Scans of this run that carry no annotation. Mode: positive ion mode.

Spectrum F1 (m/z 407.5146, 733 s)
strong (>30%): 361.411
medium (5-30%): 362.372 389.330 405.441
weak (<5%): 239.161

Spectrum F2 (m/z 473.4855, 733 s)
strong (>30%): 209.207 338.417 426.427 453.414 454.503 455.382 457.323 471.343
medium (5-30%): 334.410 380.315 425.805 427.334 441.405 456.466

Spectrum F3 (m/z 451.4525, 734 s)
strong (>30%): 133.139 177.091 257.269 283.200
medium (5-30%): 221.082 258.323 265.280 284.338 301.189 302.218 363.352 407.481
weak (<5%): 195.228 213.201

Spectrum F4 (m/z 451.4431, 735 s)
strong (>30%): 133.125 177.150 257.238 283.160
medium (5-30%): 195.252 213.089 221.262 227.272 258.278 265.243 284.261 301.296 363.331 407.427

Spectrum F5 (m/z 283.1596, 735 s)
strong (>30%): 89.081 133.167 177.204
medium (5-30%): 178.085 221.258 265.301
weak (<5%): 134.143

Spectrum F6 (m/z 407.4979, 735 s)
strong (>30%): 360.416
medium (5-30%): 361.387
weak (<5%): 362.443

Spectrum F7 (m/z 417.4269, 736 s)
strong (>30%): 357.338 360.332 397.299 398.091 399.202 400.337 415.378
medium (5-30%): 356.174 359.350 381.440 383.432 386.304 401.433 407.087

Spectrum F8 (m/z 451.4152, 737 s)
strong (>30%): 133.176 177.097 257.246 283.243
medium (5-30%): 221.185 258.323 265.296 301.151 302.273 363.392 407.354
weak (<5%): 213.125

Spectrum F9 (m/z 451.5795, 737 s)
strong (>30%): 177.230 257.198 283.187
medium (5-30%): 213.130 221.203 258.297 265.179 284.205 301.283 363.340 407.308 449.382
weak (<5%): 195.186 302.352

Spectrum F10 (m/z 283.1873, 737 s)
strong (>30%): 89.096 177.120
medium (5-30%): 134.146 195.187 221.211 239.240 265.262
weak (<5%): 222.266

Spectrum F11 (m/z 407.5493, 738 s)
strong (>30%): 360.418
medium (5-30%): 361.406
weak (<5%): 362.353

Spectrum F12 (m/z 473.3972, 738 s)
strong (>30%): 209.178 406.456 426.222 437.413 453.450 455.552 456.279 457.453 471.449
medium (5-30%): 380.165 403.258 413.483 414.419 441.467

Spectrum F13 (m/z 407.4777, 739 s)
strong (>30%): 360.417

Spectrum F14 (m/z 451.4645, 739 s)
strong (>30%): 133.110 177.198 257.182 283.211
medium (5-30%): 213.178 221.198 227.258 265.183 284.346 301.237 363.374 407.386 433.347 449.436

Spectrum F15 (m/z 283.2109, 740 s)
strong (>30%): 177.216
medium (5-30%): 195.206 239.048 265.271
weak (<5%): 178.191

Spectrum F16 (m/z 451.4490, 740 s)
strong (>30%): 133.135 257.206 283.243 301.280
medium (5-30%): 213.146 221.255 227.264 258.231 265.178 284.256 363.280 407.331
weak (<5%): 302.362 364.403

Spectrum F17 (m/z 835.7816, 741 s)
strong (>30%): 276.205 345.185 368.446 431.063 448.456 603.262 697.638 698.331 784.135 799.648 816.580 817.432 818.672 833.760

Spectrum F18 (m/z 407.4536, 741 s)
strong (>30%): 360.348
medium (5-30%): 361.376

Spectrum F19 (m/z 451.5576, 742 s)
strong (>30%): 133.138 177.225 257.246 283.252
medium (5-30%): 213.081 221.231 258.320 265.186 284.297 301.268 302.278 363.317 407.370 449.423

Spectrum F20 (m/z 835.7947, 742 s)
strong (>30%): 240.911 345.164 431.218 765.491 799.498 816.783 817.748 818.692 833.715
medium (5-30%): 448.188 517.227 535.386 698.385 815.879

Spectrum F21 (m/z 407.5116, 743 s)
strong (>30%): 361.428
medium (5-30%): 389.213
weak (<5%): 391.288 405.413

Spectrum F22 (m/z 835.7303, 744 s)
strong (>30%): 276.201 345.292 406.368 431.265 451.430 697.772 799.553 816.674 817.493 818.689 833.664
medium (5-30%): 240.984 368.377 450.493

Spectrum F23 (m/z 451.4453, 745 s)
strong (>30%): 133.123 177.161 257.237 283.250
medium (5-30%): 221.139 258.270 265.195 284.317 301.239 363.278 407.466 431.390 433.463 449.352

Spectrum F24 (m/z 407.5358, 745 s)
strong (>30%): 389.166 390.394 391.353 405.341
medium (5-30%): 177.222 239.011 263.249 274.177 305.230 345.314 348.293 371.263 373.422 375.113

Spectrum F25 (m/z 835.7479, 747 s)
strong (>30%): 345.234 431.289 448.254 451.487 498.815 585.047 698.568 799.628 816.096 816.937 817.818 818.765 833.632 835.748

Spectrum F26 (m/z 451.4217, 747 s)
strong (>30%): 133.147 257.213 283.228
medium (5-30%): 213.236 221.149 258.242 265.319 284.301 301.310
weak (<5%): 113.098 195.229 239.254 364.429

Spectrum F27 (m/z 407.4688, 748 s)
strong (>30%): 360.412

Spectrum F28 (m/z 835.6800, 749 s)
strong (>30%): 450.394 451.481 815.779 816.788 817.664 818.793 833.689
medium (5-30%): 345.089 406.347 534.484 697.740 774.312 799.478 801.544

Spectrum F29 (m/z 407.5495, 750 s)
strong (>30%): 360.366
medium (5-30%): 361.439

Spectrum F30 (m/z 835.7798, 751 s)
strong (>30%): 240.934 406.474 448.293 450.440 451.396 698.008 801.541 816.623 817.742 818.874 833.691
medium (5-30%): 431.200 775.505 815.725

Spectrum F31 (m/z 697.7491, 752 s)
strong (>30%): 680.187 680.964
medium (5-30%): 575.147 677.622 678.759 681.626 695.583
weak (<5%): 360.436 406.485 624.901 625.777 671.353 672.003 686.988

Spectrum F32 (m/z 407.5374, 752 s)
strong (>30%): 360.361
medium (5-30%): 361.441

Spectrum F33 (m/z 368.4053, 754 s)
strong (>30%): 350.416 351.388
medium (5-30%): 249.254 251.308 315.320 333.399 352.264
weak (<5%): 205.152

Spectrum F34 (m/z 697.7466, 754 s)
strong (>30%): 680.436
medium (5-30%): 678.643 679.454 681.552 695.555
weak (<5%): 406.393 565.966 624.898 671.304 672.309 686.716

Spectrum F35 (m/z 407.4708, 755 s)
strong (>30%): 361.431
medium (5-30%): 405.214
weak (<5%): 389.458

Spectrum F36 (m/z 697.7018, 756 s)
strong (>30%): 680.211
medium (5-30%): 671.568 678.776 681.239 695.503
weak (<5%): 406.435 565.867 624.862 677.669 687.084

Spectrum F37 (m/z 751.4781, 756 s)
strong (>30%): 368.422
medium (5-30%): 732.818
weak (<5%): 715.621 731.585 733.711 734.655

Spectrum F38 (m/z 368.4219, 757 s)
strong (>30%): 110.964 151.200 195.180 207.166 235.057 299.309 315.349 352.433
medium (5-30%): 119.089 161.130 189.118 223.149 263.325 322.323

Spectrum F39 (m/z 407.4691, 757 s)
strong (>30%): 361.437
medium (5-30%): 405.494
weak (<5%): 389.403

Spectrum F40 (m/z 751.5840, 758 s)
strong (>30%): 368.409
medium (5-30%): 369.424 732.826 733.723
weak (<5%): 715.563 732.224 734.746

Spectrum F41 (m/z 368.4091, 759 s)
strong (>30%): 350.401 351.331
medium (5-30%): 277.248
weak (<5%): 95.132 227.210 235.294 299.031

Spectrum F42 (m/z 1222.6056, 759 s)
strong (>30%): 327.198 412.678 431.323 498.822 517.233 584.932 670.752 671.366 689.395 756.873 757.859 775.210 842.852 1220.834

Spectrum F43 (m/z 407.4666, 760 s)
strong (>30%): 360.299
medium (5-30%): 361.365
weak (<5%): 362.380

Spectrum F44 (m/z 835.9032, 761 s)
strong (>30%): 406.446 451.418 799.258 801.549 815.911 816.939 817.784 818.685 819.500 833.720
medium (5-30%): 369.443 431.195 563.717 800.279

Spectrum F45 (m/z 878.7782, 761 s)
strong (>30%): 368.404 406.473 493.436 517.094 577.637 775.254 809.560 841.637 843.467 858.945 859.770 860.787 861.764 876.670

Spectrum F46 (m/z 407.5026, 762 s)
strong (>30%): 360.389

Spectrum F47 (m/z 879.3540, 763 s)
strong (>30%): 345.270 406.439 431.253 448.314 517.231 809.649 811.679 825.359 843.553 859.611 860.676 861.582 862.383 877.844

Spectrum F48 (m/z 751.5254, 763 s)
strong (>30%): 715.596 731.606 732.869 734.541
medium (5-30%): 277.189 338.359 367.305 384.262 406.478 716.516 733.653 735.450 748.669 749.707

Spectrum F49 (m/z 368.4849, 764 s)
strong (>30%): 350.369
medium (5-30%): 97.062 203.077 333.344 334.405
weak (<5%): 125.083 149.167 221.186 239.028 299.083 352.400

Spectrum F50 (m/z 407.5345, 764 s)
strong (>30%): 362.439
medium (5-30%): 195.140 239.187 339.392 346.904 348.676 363.374 370.808 377.289 387.237 388.230 389.145 390.293 391.348

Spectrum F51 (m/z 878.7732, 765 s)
strong (>30%): 326.937 345.259 368.447 495.681 517.216 577.662 584.865 842.756 843.690 858.742 859.639 860.723 861.669 876.828

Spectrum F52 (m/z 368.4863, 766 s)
strong (>30%): 333.367
medium (5-30%): 81.081 139.061 175.031 181.191 211.081 249.299 263.230 299.367 315.241 349.324 352.383
weak (<5%): 141.159 149.100

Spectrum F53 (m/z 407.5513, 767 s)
strong (>30%): 239.254 389.307 391.447
medium (5-30%): 247.118 250.298 267.326 301.210 349.193 373.244 377.388 384.932 387.694 390.396 398.026

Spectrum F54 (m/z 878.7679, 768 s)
strong (>30%): 345.178 448.169 495.343 577.596 603.156 671.133 809.624 811.554 826.972 842.584 843.628 859.691 861.661 876.729

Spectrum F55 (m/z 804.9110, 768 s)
strong (>30%): 787.335 788.250
medium (5-30%): 673.162 785.643 786.496 802.760
weak (<5%): 368.456 420.679 421.399 457.492 685.556 689.250 732.162 784.832

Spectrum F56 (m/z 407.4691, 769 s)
strong (>30%): 360.413
medium (5-30%): 361.401
weak (<5%): 362.377

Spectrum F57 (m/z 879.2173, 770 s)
strong (>30%): 326.895 345.216 431.336 495.455 517.228 577.685 603.126 842.619 858.718 859.679 860.686 861.712 876.706 877.601

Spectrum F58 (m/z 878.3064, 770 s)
strong (>30%): 240.931 345.073 406.378 431.194 448.282 493.320 740.968 842.743 843.500 858.934 859.670 860.687 861.407 875.877

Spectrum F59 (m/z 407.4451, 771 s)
strong (>30%): 360.362
medium (5-30%): 361.402

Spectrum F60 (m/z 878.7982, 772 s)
strong (>30%): 345.213 431.110 495.400 516.908 534.253 577.769 740.992 811.818 843.669 858.652 859.708 860.971 861.782 876.685

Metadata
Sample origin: Halalkaliarchaeum desulfuricum
MS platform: LTQ XL
Setting: hypersaline lake isolate
Material: archaeal biomass lipid extract
Dataset: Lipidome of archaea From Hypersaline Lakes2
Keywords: amylolytic natronoarchaea, sulfur-respiring haloarchaea, hypersaline lakes, lipids, archaea
Repository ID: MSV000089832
